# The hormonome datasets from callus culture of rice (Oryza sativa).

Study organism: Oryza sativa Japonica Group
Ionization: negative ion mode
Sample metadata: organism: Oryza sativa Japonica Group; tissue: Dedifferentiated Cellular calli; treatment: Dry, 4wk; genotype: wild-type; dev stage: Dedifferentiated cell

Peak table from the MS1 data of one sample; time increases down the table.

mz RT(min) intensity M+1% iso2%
174.020 11.22 2.2e3 - -
179.083 11.25 3.4e3 - -
179.119 11.25 1.9e3 - -
179.025 11.33 2.7e3 - -
179.035 11.37 6.9e5 - -
179.044 11.40 4.0e3 - -
179.046 11.40 3.0e3 - -
179.064 11.42 1.2e3 - -
174.056 11.44 3.9e3 - -
263.112 11.53 1.6e5 - -
269.087 11.57 2.1e4 - -
269.049 11.60 1.6e3 - -
269.078 11.60 1.2e3 - -
269.115 11.62 8.3e3 - -
263.041 11.63 1.4e3 - -
263.069 11.66 9.7e3 - -
269.159 11.69 2.9e3 - -
263.056 11.72 6.9e3 - -
263.140 11.79 7.3e3 - -
263.150 11.82 2.3e5 - -
263.041 11.87 1.4e3 - -
269.078 11.88 1.5e3 - -
269.150 11.93 1.3e4 - -
263.124 11.97 2.6e3 - -
263.177 11.99 1.9e3 - -
269.140 12.00 1.2e6 - -
269.124 12.03 1.4e4 - -
269.167 12.06 4.9e3 - -
269.067 12.07 3.0e4 - -
263.035 12.08 1.4e3 - -
263.177 12.10 2.1e3 - -
269.094 12.10 1.2e4 - -
263.129 12.12 2.4e5 - -
269.249 12.13 1.7e3 - -
269.151 12.14 6.3e3 - -
263.140 12.16 1.0e4 - -
269.060 12.16 8.9e2 - -
263.077 12.18 2.6e4 - -
269.103 12.19 1.9e5 - -
263.035 12.21 1.3e3 - -
269.088 12.23 3.7e3 - -
269.151 12.25 4.8e3 - -
263.169 12.30 1.9e4 - -
263.150 12.32 8.3e6 - -
269.093 12.38 5.4e4 - -
269.045 12.42 3.7e3 - -
263.104 12.42 9.4e3 - -
269.159 12.43 7.8e3 - -
263.177 12.44 2.0e3 - -
263.085 12.44 1.7e3 - -
269.151 12.47 1.8e5 - -
263.140 12.48 5.3e3 - -
263.042 12.53 4.9e3 - -
263.177 12.57 1.1e3 - -
269.087 12.59 3.1e4 - -
263.092 12.60 3.3e4 - -
263.177 12.63 2.1e3 - -
269.155 12.64 2.3e3 - -
269.060 12.65 2.1e3 - -
263.069 12.66 6.5e4 - -
269.151 12.67 7.7e3 - -
262.976 12.70 2.2e3 - -
263.165 12.70 1.0e3 - -
269.249 12.72 1.0e3 - -
263.150 12.79 2.0e5 - -
269.249 12.79 9.8e2 - -
263.165 12.83 2.3e3 - -
269.151 12.86 5.6e3 - -
263.096 12.86 4.7e4 - -
263.129 12.87 2.7e4 - -
269.151 12.90 5.3e3 - -
269.060 12.93 4.1e4 - -
263.077 12.93 3.4e4 - -
263.150 12.97 2.0e5 - -
269.140 13.00 1.0e6 - -
263.186 13.02 9.8e2 - -
263.087 13.02 3.1e3 - -
269.166 13.05 5.4e5 - -
269.249 13.07 1.2e3 - -
269.176 13.10 9.3e4 - -
263.129 13.11 9.2e4 - -
269.038 13.13 2.7e3 - -
269.006 13.13 1.7e3 - -
269.151 13.17 6.9e3 - -
263.025 13.19 1.9e3 - -
269.155 13.19 3.8e3 - -
263.177 13.20 1.7e3 - -
263.165 13.21 1.6e3 - -
263.105 13.22 1.1e4 - -
269.159 13.24 2.6e3 - -
268.999 13.26 3.4e4 - -
262.976 13.29 1.4e3 - -
263.140 13.30 5.7e3 - -
269.116 13.32 8.8e3 - -
263.165 13.32 1.1e3 - -
263.177 13.34 1.8e3 - -
269.123 13.34 1.3e5 - -
263.086 13.35 1.3e3 - -
269.159 13.39 6.1e3 - -
263.069 13.40 9.2e3 - -
269.167 13.42 3.5e3 - -
263.086 13.42 4.3e3 - -
263.077 13.44 2.2e4 - -
269.151 13.46 3.7e3 - -
269.167 13.47 3.2e3 - -
269.155 13.47 1.7e3 - -
263.177 13.49 1.1e3 - -
263.113 13.51 7.9e3 - -
263.041 13.51 1.7e3 - -
263.165 13.51 1.3e3 - -
268.999 13.52 1.4e4 - -
269.080 13.53 3.1e3 - -
269.151 13.57 1.1e4 - -
263.186 13.59 1.6e3 - -
269.176 13.63 7.3e4 - -
263.177 13.67 1.7e4 - -
263.069 13.67 1.5e4 - -
269.122 13.69 7.7e4 - -
262.988 13.70 6.2e3 - -
269.103 13.74 3.5e6 - -
263.096 13.76 1.1e5 - -
269.212 13.78 7.6e3 - -
263.165 13.81 1.9e3 - -
263.186 13.82 2.1e3 - -
269.083 13.84 1.9e4 - -
263.104 13.85 7.7e3 - -
269.167 13.89 1.5e3 - -
269.006 13.89 1.4e3 - -
269.249 13.90 1.3e3 - -
263.041 13.93 2.3e3 - -
263.165 13.93 1.8e3 - -
269.159 13.94 2.9e3 - -
269.060 13.95 2.0e3 - -
263.096 13.95 6.2e4 - -
269.115 13.97 7.9e3 - -
269.006 14.00 1.3e3 - -
263.164 14.03 1.1e3 - -
268.999 14.07 5.1e3 - -
263.150 14.09 1.8e5 - -
269.067 14.10 2.3e3 - -
269.155 14.11 2.9e3 - -
269.151 14.12 4.3e3 - -
263.086 14.13 3.1e3 - -
269.127 14.14 2.4e3 - -
269.151 14.15 6.2e3 - -
263.041 14.21 1.8e3 - -
269.103 14.23 3.0e6 - -
263.177 14.26 2.8e3 - -
269.176 14.26 2.0e5 - -
263.092 14.31 1.6e4 - -
263.041 14.34 2.2e3 - -
269.079 14.35 1.3e3 - -
263.006 14.40 1.5e4 - -
268.999 14.41 2.4e3 - -
269.006 14.44 1.2e3 - -
269.159 14.47 3.4e3 - -
269.128 14.47 2.3e3 - -
263.140 14.48 3.9e3 - -
209.072 14.52 1.3e3 - -
214.051 14.53 1.2e3 - -
214.117 14.60 7.0e5 - -
208.985 14.61 1.4e3 - -
209.094 14.64 1.2e4 - -
214.173 14.65 2.6e3 - -
214.145 14.68 2.3e6 - -
208.940 14.75 8.7e2 - -
209.067 14.78 1.1e4 - -
209.057 14.78 1.9e3 - -
214.072 14.79 1.1e3 - -
208.985 14.83 1.8e3 - -
214.036 14.83 8.4e2 - -
209.102 14.87 1.9e4 - -
214.109 14.91 2.3e4 - -
214.088 14.95 8.3e2 - -
209.014 14.96 1.1e3 - -
214.003 14.97 1.9e3 - -
214.072 14.99 1.8e3 - -
214.080 14.99 1.2e3 - -
214.063 15.00 2.8e3 - -
208.940 15.01 1.6e3 - -
214.088 15.01 9.3e2 - -
214.081 15.08 1.2e3 - -
214.088 15.10 1.0e3 - -
209.082 15.11 2.2e4 - -
214.117 15.14 2.3e5 - -
214.149 15.17 8.8e5 - -
209.119 15.20 6.0e4 - -
214.072 15.22 1.8e3 - -
214.088 15.22 9.3e2 - -
208.940 15.24 1.5e3 - -
209.129 15.25 4.4e3 - -
209.094 15.28 8.8e3 - -
214.146 15.30 1.2e5 - -
209.014 15.39 8.4e2 - -
214.092 15.40 4.9e3 - -
214.063 15.41 1.7e3 - -
214.081 15.41 1.5e3 - -
214.003 15.42 1.7e3 - -
208.940 15.43 1.3e3 - -
209.005 15.45 5.8e3 - -
208.985 15.47 1.9e3 - -
214.051 15.49 9.4e2 - -
209.155 15.49 4.0e3 - -
209.014 15.53 8.4e2 - -
214.003 15.55 1.4e3 - -
209.057 15.59 2.1e3 - -
214.003 15.61 1.7e3 - -
214.117 15.70 5.8e4 - -
208.985 15.71 1.5e3 - -
209.021 15.79 1.1e3 - -
214.063 15.80 2.2e3 - -
209.014 15.83 1.2e3 - -
208.940 15.84 1.4e3 - -
214.072 15.88 1.8e3 - -
214.051 15.89 9.3e2 - -
214.003 15.94 1.6e3 - -
214.154 15.95 1.5e3 - -
214.063 15.97 2.1e3 - -
214.080 16.01 1.1e3 - -
209.129 16.02 1.6e3 - -
214.150 16.03 1.5e3 - -
209.057 16.04 2.0e3 - -
209.072 16.06 1.2e4 - -
209.101 16.12 2.3e5 - -
209.082 16.12 2.0e5 - -
214.109 16.15 6.4e3 - -
214.063 16.16 1.5e3 - -
208.985 16.18 1.5e3 - -
214.081 16.23 1.1e3 - -
214.036 16.25 7.8e2 - -
214.153 16.29 3.2e3 - -
214.036 16.34 1.4e3 - -
208.985 16.35 1.6e3 - -
209.009 16.37 4.3e3 - -
214.145 16.44 1.5e5 - -
208.940 16.45 1.9e3 - -
209.021 16.45 8.4e2 - -
214.063 16.48 1.6e3 - -
214.003 16.52 1.6e3 - -
214.036 16.55 1.2e3 - -
214.117 16.58 1.4e4 - -
214.051 16.63 9.1e2 - -
214.080 16.63 7.6e2 - -
209.021 16.63 1.0e3 - -
208.985 16.67 1.8e3 - -
214.153 16.68 4.5e3 - -
209.046 16.68 8.0e3 - -
214.072 16.71 1.6e3 - -
209.130 16.72 1.1e3 - -
214.003 16.77 1.7e3 - -
208.940 16.78 1.9e3 - -
209.057 16.81 2.1e3 - -
209.014 16.82 1.1e3 - -
214.080 16.85 1.0e3 - -
214.088 16.87 1.0e3 - -
214.036 16.90 1.2e3 - -
209.155 16.90 2.1e4 - -
214.063 16.93 1.5e3 - -
209.021 16.95 1.3e3 - -
209.014 16.95 1.2e3 - -
208.985 16.97 1.8e3 - -
214.072 16.98 1.4e3 - -
331.204 17.02 1.0e4 - -
333.228 17.03 6.8e3 - -
333.084 17.04 1.2e3 - -
331.141 17.05 2.2e4 - -
331.072 17.05 3.5e3 - -
333.192 17.08 9.2e4 - -
331.095 17.10 1.4e3 - -
333.147 17.12 9.4e3 - -
331.177 17.14 2.0e5 - -
333.100 17.18 2.4e3 - -
333.183 17.25 1.6e4 - -
331.249 17.25 2.8e5 - -
333.255 17.27 8.0e3 - -
333.111 17.29 4.7e3 - -
333.229 17.32 7.4e3 - -
333.207 17.34 2.3e4 - -
331.000 17.38 1.4e4 - -
331.158 17.41 1.2e4 - -
333.031 17.43 6.4e3 - -
331.214 17.44 6.1e5 - -
333.219 17.45 1.5e4 - -
333.156 17.47 1.3e4 - -
333.245 17.48 6.4e4 - -
331.240 17.49 8.3e6 - -
333.138 17.53 1.8e4 - -
333.192 17.55 5.3e5 - -
331.159 17.59 1.5e4 - -
331.193 17.60 9.3e3 - -
333.077 17.62 3.1e3 - -
331.000 17.65 1.3e4 - -
333.207 17.74 1.1e4 - -
333.229 17.75 4.4e3 - -
331.204 17.79 6.9e3 - -
331.104 17.79 5.0e3 - -
331.223 17.80 1.7e4 - -
331.223 17.86 1.2e4 - -
333.183 17.87 7.0e3 - -
331.132 17.87 5.6e3 - -
331.204 17.92 9.4e3 - -
333.077 17.95 3.2e3 - -
331.062 17.98 2.4e3 - -
333.168 17.98 1.5e6 - -
333.111 18.06 2.8e3 - -
331.192 18.08 2.7e4 - -
333.218 18.10 1.2e4 - -
333.101 18.10 3.0e3 - -
331.213 18.10 4.5e5 - -
333.229 18.14 4.0e3 - -
331.249 18.18 3.4e5 - -
333.208 18.18 2.4e5 - -
333.192 18.23 9.9e4 - -
333.156 18.25 1.1e4 - -
331.122 18.28 9.4e3 - -
331.095 18.29 1.2e3 - -
333.219 18.29 4.4e3 - -
331.156 18.33 1.4e4 - -
333.111 18.36 2.3e3 - -
331.132 18.38 2.8e3 - -
331.204 18.39 1.3e4 - -
333.084 18.40 1.4e3 - -
331.192 18.42 4.6e3 - -
333.228 18.43 4.9e3 - -
331.168 18.46 6.0e3 - -
333.183 18.47 4.3e3 - -
331.191 18.47 3.8e3 - -
331.132 18.49 4.2e3 - -
322.151 18.56 3.0e3 - -
322.094 18.59 2.2e3 - -
328.132 18.60 1.3e3 - -
322.102 18.60 1.3e3 - -
328.157 18.61 2.8e3 - -
328.248 18.61 2.5e3 - -
322.138 18.61 2.1e3 - -
328.149 18.62 3.3e3 - -
328.149 18.74 3.4e3 - -
322.211 18.75 1.3e3 - -
328.149 18.79 2.6e3 - -
328.177 18.80 8.9e3 - -
322.139 18.81 1.6e3 - -
328.215 18.84 2.5e4 - -
328.141 18.85 5.7e3 - -
322.115 18.92 2.1e3 - -
322.094 18.92 1.8e3 - -
328.157 18.95 3.9e3 - -
322.188 18.96 4.4e3 - -
322.203 19.01 8.0e4 - -
328.248 19.01 1.4e3 - -
328.149 19.10 4.4e3 - -
322.130 19.11 4.0e4 - -
322.166 19.12 2.1e4 - -
328.242 19.14 7.3e3 - -
322.187 19.17 1.4e3 - -
322.094 19.18 2.9e3 - -
322.151 19.19 4.3e3 - -
322.115 19.22 1.7e3 - -
328.222 19.23 1.4e6 - -
322.139 19.24 1.6e3 - -
322.175 19.32 3.6e4 - -
328.248 19.37 1.2e3 - -
322.139 19.38 1.7e3 - -
322.151 19.40 1.2e3 - -
328.149 19.42 3.0e3 - -
328.121 19.44 4.0e3 - -
322.139 19.51 2.0e3 - -
328.223 19.54 5.0e6 - -
322.203 19.55 1.5e6 - -
328.177 19.64 1.2e4 - -
322.094 19.66 1.9e3 - -
328.121 19.68 3.8e3 - -
322.109 19.70 2.3e4 - -
328.202 19.71 9.7e3 - -
328.239 19.71 7.5e3 - -
328.157 19.76 3.4e3 - -
328.249 19.79 3.2e3 - -
322.175 19.84 2.6e4 - -
328.157 19.87 3.2e3 - -
328.248 19.91 2.1e3 - -
328.157 19.92 2.3e3 - -
322.211 19.92 3.7e3 - -
322.188 19.97 4.1e3 - -
328.149 20.05 5.3e3 - -
322.137 20.05 1.6e4 - -
328.248 20.09 2.1e3 - -
322.188 20.20 3.7e3 - -
328.248 20.22 1.8e3 - -
328.121 20.25 2.5e3 - -
328.149 20.25 1.8e3 - -
322.115 20.27 1.6e3 - -
322.151 20.29 1.1e3 - -
328.248 20.33 2.2e3 - -
322.094 20.38 1.9e3 - -
322.188 20.38 1.3e3 - -
322.139 20.40 1.5e3 - -
322.151 20.45 1.6e3 - -
